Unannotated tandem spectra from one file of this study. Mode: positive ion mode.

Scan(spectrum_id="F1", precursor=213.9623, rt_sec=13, peak_list={206.0655: 8, 194.9907: 5, 184.9941: 5, 183.9945: 12, 181.0125: 10, 179.0168: 100, 177.0060: 10, 176.0084: 53, 170.1172: 14, 168.0196: 9})

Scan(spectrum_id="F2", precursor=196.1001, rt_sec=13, peak_list={196.1002: 100, 182.0811: 53, 180.0866: 31, 176.0916: 12})

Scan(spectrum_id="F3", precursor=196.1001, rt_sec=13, peak_list={146.0070: 7, 137.0017: 2, 125.0105: 2, 118.0861: 70, 116.0705: 2, 116.0052: 14, 106.9999: 2, 79.0217: 2, 72.0814: 100})

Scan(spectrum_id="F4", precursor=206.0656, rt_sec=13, peak_list={206.0656: 100})

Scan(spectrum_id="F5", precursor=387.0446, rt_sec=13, peak_list={387.0446: 50, 218.1384: 20, 207.0688: 7, 206.0656: 100, 203.0313: 26})

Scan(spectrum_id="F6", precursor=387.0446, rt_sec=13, peak_list={327.0395: 42, 309.0299: 100, 308.9966: 28, 248.9274: 51, 230.9185: 28, 222.9939: 42, 221.0127: 37, 161.0123: 28, 152.9893: 79, 134.9786: 63})

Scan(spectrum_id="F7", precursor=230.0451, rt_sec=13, peak_list={230.0451: 100})

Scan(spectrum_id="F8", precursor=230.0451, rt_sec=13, peak_list={194.9993: 26, 189.0070: 18, 176.9894: 25, 116.9855: 14, 98.9752: 16, 92.0276: 13, 85.0288: 33, 79.0215: 100})

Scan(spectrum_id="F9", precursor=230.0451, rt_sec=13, peak_list={194.9994: 33, 176.9886: 23, 98.9752: 25, 85.0286: 28, 79.0215: 100})

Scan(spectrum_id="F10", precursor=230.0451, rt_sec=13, peak_list={176.9890: 26, 98.9751: 26, 85.0286: 29, 79.0215: 100})

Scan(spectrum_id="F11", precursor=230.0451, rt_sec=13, peak_list={98.9755: 34, 85.0284: 27, 79.0215: 100, 70.0655: 40})

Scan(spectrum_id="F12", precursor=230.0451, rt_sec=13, peak_list={194.9993: 21, 85.0286: 28, 79.0216: 100})

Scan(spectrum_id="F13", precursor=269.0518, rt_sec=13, peak_list={269.0518: 100, 230.5467: 9, 230.0451: 67, 177.0500: 21})

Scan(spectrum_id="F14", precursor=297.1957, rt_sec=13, peak_list={297.1957: 100})

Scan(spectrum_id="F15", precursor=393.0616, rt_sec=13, peak_list={393.0616: 100, 391.0398: 57, 387.0446: 64, 376.2129: 11, 375.2098: 49, 254.1534: 37})

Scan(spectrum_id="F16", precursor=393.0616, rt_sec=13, peak_list={315.0486: 100, 297.0381: 29, 279.0278: 21, 267.0274: 65, 249.0168: 32, 221.0219: 22, 201.0173: 16, 183.0064: 30, 159.0066: 44, 79.0216: 18})

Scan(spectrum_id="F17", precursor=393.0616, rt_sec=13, peak_list={315.0481: 100, 297.0369: 25, 279.0272: 15, 267.0273: 60, 249.0174: 29, 221.0226: 14, 201.0169: 13, 183.0064: 31, 159.0069: 38, 79.0216: 19})

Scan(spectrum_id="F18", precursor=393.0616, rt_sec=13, peak_list={315.0480: 100, 297.0393: 26, 279.0266: 37, 267.0276: 67, 249.0171: 41, 183.0065: 36, 159.0066: 76, 79.0215: 28})

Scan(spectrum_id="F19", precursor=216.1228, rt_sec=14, peak_list={216.1228: 100})

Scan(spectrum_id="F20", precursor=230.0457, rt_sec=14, peak_list={168.9616: 17, 161.0467: 27, 79.0217: 100})

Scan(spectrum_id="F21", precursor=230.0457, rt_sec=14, peak_list={195.0000: 37, 98.9755: 17, 79.0217: 100, 61.0113: 21})

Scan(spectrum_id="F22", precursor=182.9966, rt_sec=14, peak_list={182.9966: 49, 165.5006: 100})

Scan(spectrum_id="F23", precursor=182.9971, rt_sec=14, peak_list={166.9663: 42, 145.9830: 81, 143.9902: 71, 136.9778: 24, 135.0012: 25, 122.9937: 68, 115.9811: 100, 113.9885: 25, 79.0217: 86, 62.0192: 36})

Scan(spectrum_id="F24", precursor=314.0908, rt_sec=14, peak_list={314.0909: 100})

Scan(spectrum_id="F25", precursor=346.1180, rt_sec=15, peak_list={268.1040: 33, 185.9647: 2, 150.9511: 1, 136.0618: 100})

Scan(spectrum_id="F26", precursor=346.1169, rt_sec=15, peak_list={268.1032: 32, 136.0615: 100})

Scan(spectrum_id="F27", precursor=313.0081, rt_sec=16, peak_list={313.0081: 100})

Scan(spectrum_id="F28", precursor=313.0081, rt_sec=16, peak_list={253.0049: 32, 212.9933: 46, 167.0050: 49, 152.9892: 100, 134.9789: 58})

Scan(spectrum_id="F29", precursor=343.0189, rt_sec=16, peak_list={283.0161: 42, 265.0046: 48, 264.9546: 41, 250.9894: 50, 232.9786: 59, 204.9506: 79, 186.9400: 39, 152.9890: 47, 142.9503: 100, 134.9786: 45})

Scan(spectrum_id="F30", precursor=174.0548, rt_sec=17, peak_list={174.0548: 100})
